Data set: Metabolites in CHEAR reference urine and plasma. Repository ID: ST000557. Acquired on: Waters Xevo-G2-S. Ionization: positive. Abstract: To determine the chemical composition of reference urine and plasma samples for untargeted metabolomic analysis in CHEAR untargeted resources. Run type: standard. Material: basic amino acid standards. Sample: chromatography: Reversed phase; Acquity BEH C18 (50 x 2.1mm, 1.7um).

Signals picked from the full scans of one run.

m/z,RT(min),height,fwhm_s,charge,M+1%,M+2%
158.963,0.28,4.2e3,5,-,-,-
296.030,0.31,2.8e3,11,1,12,-
142.124,0.33,3.1e3,3,-,-,-
156.136,0.33,1.8e3,4,-,-,-
122.098,0.35,4.8e3,3,1,6,-
160.084,0.36,2.0e3,7,-,-,-
261.132,0.36,1.1e3,6,-,-,-
252.067,0.38,1.4e4,35,-,-,-
312.001,0.38,1.1e3,18,-,-,-
200.117,0.38,1.1e3,7,-,-,-
157.086,0.43,1.4e3,12,-,-,-
279.091,0.45,1.7e3,25,-,-,-
229.141,0.45,1.7e3,15,1,16,-
118.086,0.47,2.3e3,19,-,-,-
172.112,0.48,1.4e3,8,-,-,-
172.110,0.53,1.1e3,9,-,-,-
272.030,0.55,2.0e3,14,-,-,-
201.042,0.57,4.4e3,21,-,-,-
270.034,0.58,4.8e3,12,-,-,-
237.045,0.58,1.9e3,7,1,17,-
201.047,0.62,3.9e3,6,-,-,-
290.009,0.76,1.9e3,4,-,-,-
184.028,0.78,1.4e3,13,-,-,-
296.024,0.78,1.1e3,8,-,-,-
125.987,0.84,1.3e3,7,-,-,-
167.013,0.93,1.6e3,17,-,-,-
290.022,1.05,4.9e3,50,-,-,-
229.140,1.05,1.3e3,9,-,-,-
237.042,1.07,1.5e3,9,-,-,-
296.033,1.07,1.3e3,14,1,11,-
312.005,1.07,1.1e3,12,-,-,-
501.095,1.10,1.5e3,9,-,-,-
158.964,1.12,1.2e3,18,-,-,-
125.986,1.14,2.1e3,25,-,-,-
270.037,1.19,2.3e3,8,-,-,-
167.011,1.20,1.4e3,14,-,-,-
137.986,1.20,1.3e3,10,-,-,-
167.015,1.28,1.5e3,5,-,-,-
279.095,1.28,1.3e3,10,-,-,-
523.099,1.31,2.3e3,12,1,26,-
270.030,1.33,2.4e3,9,-,-,-
501.141,1.34,3.1e3,10,-,-,-
523.086,1.34,2.2e3,14,-,-,-
251.059,1.38,1.0e4,13,-,-,-
752.171,1.38,1.4e3,7,-,-,-
420.140,1.38,1.4e3,10,-,-,-
250.052,1.38,1.2e3,7,-,-,-
503.116,1.39,4.2e3,8,-,-,-
296.030,1.39,1.6e3,7,-,-,-
290.023,1.43,7.7e3,52,-,-,-
1005.754,1.43,1.7e3,5,-,-,-
880.680,1.44,1.5e3,12,-,-,-
504.129,1.44,1.5e3,16,-,-,-
776.144,1.44,1.4e3,13,-,-,-
154.072,1.44,1.3e3,7,-,-,-
502.117,1.44,1.1e3,10,-,-,-
754.648,1.46,3.8e3,11,-,-,-
879.687,1.46,1.6e3,7,-,-,-
753.170,1.46,1.5e3,13,-,-,-
754.182,1.48,3.9e4,28,1,54,15
755.677,1.48,4.9e3,11,2,123,-
1006.753,1.48,1.9e3,6,2,127,-
629.652,1.48,1.4e3,7,-,-,-
765.189,1.48,1.3e3,9,-,-,-
1130.749,1.48,1.2e3,17,-,-,-
1131.779,1.48,1.1e3,24,1,50,-
1007.291,1.48,1.1e3,18,-,-,-
1005.250,1.50,6.1e3,23,1,77,40
754.735,1.50,2.3e3,8,1,44,-
1005.699,1.50,1.5e3,9,-,-,-
765.670,1.50,1.5e3,12,-,-,-
1173.286,1.50,1.4e3,20,3,115,-
629.137,1.50,1.3e3,20,1,32,-
881.207,1.50,1.1e3,12,2,79,-
753.202,1.50,1.1e3,11,-,-,-
756.155,1.51,3.5e3,10,-,-,-
880.218,1.51,2.9e3,17,-,-,-
879.750,1.51,1.2e3,23,-,-,-
292.021,1.51,1.2e3,14,-,-,-
115.055,1.51,1.1e3,32,-,-,-
503.108,1.53,4.5e3,13,-,-,-
239.042,1.53,2.8e3,6,-,-,-
1005.734,1.53,2.3e3,5,1,58,-
1173.264,1.53,2.0e3,8,1,36,-
252.068,1.55,2.2e5,47,-,-,-
754.227,1.55,1.1e4,19,1,41,16
628.641,1.55,3.0e3,7,-,-,-
1005.288,1.55,2.9e3,9,-,-,-
754.637,1.55,2.4e3,14,-,-,-
754.719,1.56,4.9e3,9,1,48,-
629.162,1.56,2.4e3,5,-,-,-
1130.772,1.56,1.6e3,13,-,-,-
881.231,1.56,1.3e3,20,-,-,-
754.682,1.58,1.3e4,26,-,-,-
503.125,1.58,5.4e3,32,-,-,-
880.189,1.58,2.0e3,14,-,-,-
239.031,1.58,1.5e3,9,-,-,-
1005.796,1.58,1.2e3,20,2,114,-
1005.199,1.60,4.5e3,25,1,60,-
1173.312,1.60,1.2e3,16,-,-,-
